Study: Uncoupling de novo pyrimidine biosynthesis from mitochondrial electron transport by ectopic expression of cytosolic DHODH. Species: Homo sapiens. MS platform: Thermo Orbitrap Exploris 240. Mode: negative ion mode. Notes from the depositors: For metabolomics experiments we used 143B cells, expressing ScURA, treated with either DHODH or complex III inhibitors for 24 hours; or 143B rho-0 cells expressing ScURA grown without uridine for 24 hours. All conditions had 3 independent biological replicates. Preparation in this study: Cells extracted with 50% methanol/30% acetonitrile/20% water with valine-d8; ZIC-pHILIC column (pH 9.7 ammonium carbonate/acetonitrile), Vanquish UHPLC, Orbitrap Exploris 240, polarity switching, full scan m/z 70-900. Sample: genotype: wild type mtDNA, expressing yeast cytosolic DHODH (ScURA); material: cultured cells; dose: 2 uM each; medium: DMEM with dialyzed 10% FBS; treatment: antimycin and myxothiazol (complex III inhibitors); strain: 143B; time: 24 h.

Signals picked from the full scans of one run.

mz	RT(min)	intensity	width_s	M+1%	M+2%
102.020	6.99	1.9e5	22	-	-
362.969	6.99	1.7e5	26	-	-
63.808	6.99	1.6e5	6	-	-
200.806	6.99	1.4e5	8	-	-
170.046	6.99	1.4e5	6	-	-
348.086	6.99	1.3e5	12	-	-
253.217	7.01	8.8e5	41	-	-
115.040	7.01	8.0e5	23	-	-
199.170	7.01	7.5e5	12	19	-
129.056	7.01	7.4e5	46	-	-
275.054	7.01	4.8e5	8	-	-
185.118	7.01	4.3e5	25	-	-
326.065	7.01	2.8e5	4	-	-
116.035	7.01	2.1e5	33	-	-
304.016	7.01	1.9e5	7	-	-
221.082	7.01	1.8e5	13	-	-
293.176	7.01	1.6e5	7	-	-
155.071	7.01	1.5e5	7	-	-
103.040	7.01	1.3e5	8	-	-
281.249	7.02	5.8e5	25	24	-
143.071	7.02	4.1e5	34	-	-
269.249	7.02	3.7e5	22	-	-
350.030	7.02	2.6e5	8	-	-
305.045	7.02	2.6e5	11	-	-
116.072	7.02	2.3e5	7	-	-
270.215	7.02	2.1e5	14	-	-
130.051	7.02	1.9e5	11	-	-
157.051	7.02	1.7e5	20	-	-
256.232	7.02	1.5e5	9	-	-
173.118	7.02	1.3e5	10	-	-
173.046	7.02	1.2e5	16	-	-
226.864	7.04	4.3e5	12	-	-
352.027	7.04	2.3e5	8	-	-
115.076	7.04	1.8e5	11	-	-
187.134	7.04	1.4e5	13	-	-
183.103	7.04	1.2e5	8	-	-
292.072	7.05	1.7e6	20	-	-
171.103	7.05	8.4e5	12	-	-
134.895	7.05	6.8e5	7	-	-
199.134	7.05	4.2e5	8	-	-
136.892	7.05	4.1e5	4	-	-
255.224	7.05	3.4e5	36	-	-
171.066	7.05	3.4e5	12	-	-
159.066	7.05	2.5e5	21	-	-
131.071	7.05	2.1e5	12	-	-
63.808	7.05	1.7e5	6	-	-
227.202	7.07	9.2e5	26	-	-
165.041	7.07	2.4e5	20	-	-
99.009	7.07	2.2e5	7	-	-
117.056	7.07	2.0e5	14	-	-
269.212	7.08	1.2e6	51	-	-
241.217	7.08	4.8e5	18	-	-
130.087	7.08	2.6e5	17	-	-
254.221	7.08	1.5e5	13	-	-
143.108	7.08	1.3e5	16	-	-
403.555	7.10	7.1e5	9	33	-
294.069	7.10	6.2e5	20	-	-
231.099	7.10	5.3e5	9	-	-
171.139	7.11	5.8e5	39	-	-
157.087	7.11	4.5e5	23	-	-
215.026	7.11	4.0e5	16	-	-
178.007	7.11	3.6e5	6	-	-
176.010	7.13	9.1e5	7	-	-
213.150	7.13	3.5e5	22	-	-
285.271	7.13	3.2e5	20	-	-
549.174	7.13	2.2e5	11	-	-
331.001	7.13	1.8e5	7	-	-
281.161	7.13	1.4e5	8	-	-
414.082	7.14	3.0e5	6	-	-
329.006	7.14	2.9e5	10	-	-
330.003	7.14	1.8e5	6	-	-
293.010	7.14	1.8e5	20	-	-
430.993	7.14	1.7e5	17	-	-
75.009	7.16	1.2e6	65	-	-
74.025	7.16	1.2e6	11	-	-
412.087	7.16	6.0e5	8	-	-
161.057	7.16	3.7e5	9	-	-
306.100	7.16	2.7e5	7	-	-
470.045	7.16	1.9e5	5	-	-
245.043	7.16	1.7e5	11	-	-
400.131	7.16	1.2e5	4	-	-
259.091	7.18	1.6e6	8	-	-
433.112	7.18	4.4e5	6	-	-
329.139	7.18	3.5e5	6	-	-
376.156	7.18	3.2e5	7	-	-
293.029	7.18	2.5e5	8	-	-
124.007	7.19	9.0e5	3	-	-
157.123	7.19	3.4e5	27	-	-
271.228	7.19	2.5e5	27	-	-
293.176	7.19	1.8e5	9	-	-
298.247	7.19	1.2e5	15	-	-
226.862	7.21	5.1e5	21	-	-
200.054	7.21	3.7e5	17	-	-
121.029	7.21	1.8e5	17	-	-
243.083	7.21	1.8e5	7	-	-
131.035	7.22	5.5e5	43	-	-
347.074	7.22	3.0e5	12	-	-
212.054	7.22	2.9e5	16	-	-
577.199	7.22	2.1e5	12	-	-
78.959	7.22	1.7e5	7	-	-
